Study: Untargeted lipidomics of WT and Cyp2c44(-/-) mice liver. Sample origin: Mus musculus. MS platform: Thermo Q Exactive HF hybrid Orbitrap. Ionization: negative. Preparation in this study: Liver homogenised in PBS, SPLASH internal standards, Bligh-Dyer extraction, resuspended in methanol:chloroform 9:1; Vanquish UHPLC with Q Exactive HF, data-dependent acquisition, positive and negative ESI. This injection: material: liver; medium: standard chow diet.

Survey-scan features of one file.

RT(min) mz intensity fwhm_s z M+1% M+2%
6.52 245.0669 2.9e5 9 - - -
6.52 287.1504 2.9e5 10 - - -
6.52 711.5418 2.9e5 9 - - -
6.52 319.1403 2.9e5 7 - - -
6.52 473.2406 2.8e5 6 - - -
6.52 203.0564 2.7e5 19 - - -
6.52 711.5057 2.6e5 9 - - -
6.52 341.1250 2.6e5 11 - - -
6.52 655.5140 2.6e5 11 - - -
6.54 481.4268 1.0e6 5 - - -
6.54 231.0877 1.0e6 40 - - -
6.54 273.1348 6.2e5 32 - - -
6.54 467.4116 6.2e5 7 - - -
6.54 875.5502 5.7e5 6 - - -
6.54 667.5157 4.9e5 26 - - -
6.54 243.0877 4.7e5 9 - - -
6.54 443.2659 4.5e5 6 - - -
6.54 283.1191 3.1e5 13 - - -
6.54 215.0565 3.0e5 9 - - -
6.54 229.0720 2.9e5 19 - - -
6.54 227.0929 2.8e5 42 - - -
6.54 243.1239 2.8e5 24 - - -
6.54 269.1034 2.7e5 9 - - -
6.54 247.0826 2.5e5 33 - - -
6.54 217.1084 2.4e5 37 - - -
6.54 269.1763 2.2e5 13 - - -
6.56 606.3420 1.1e6 7 1 37 -
6.56 431.3303 4.3e5 5 - - -
6.58 439.2837 3.7e5 4 - - -
6.58 525.3805 1.6e5 5 - - -
6.60 620.3573 7.9e5 9 1 34 -
6.60 859.5558 1.4e5 6 - - -
6.62 630.3784 5.4e5 6 - - -
6.62 572.4173 2.0e5 13 - - -
6.62 901.5671 1.8e5 19 - - -
6.62 942.5754 1.5e5 23 - - -
6.62 843.5248 1.5e5 7 - - -
6.62 866.5780 1.4e5 6 - - -
6.64 606.3783 8.3e5 5 1 36 -
6.64 433.2820 4.6e5 7 - - -
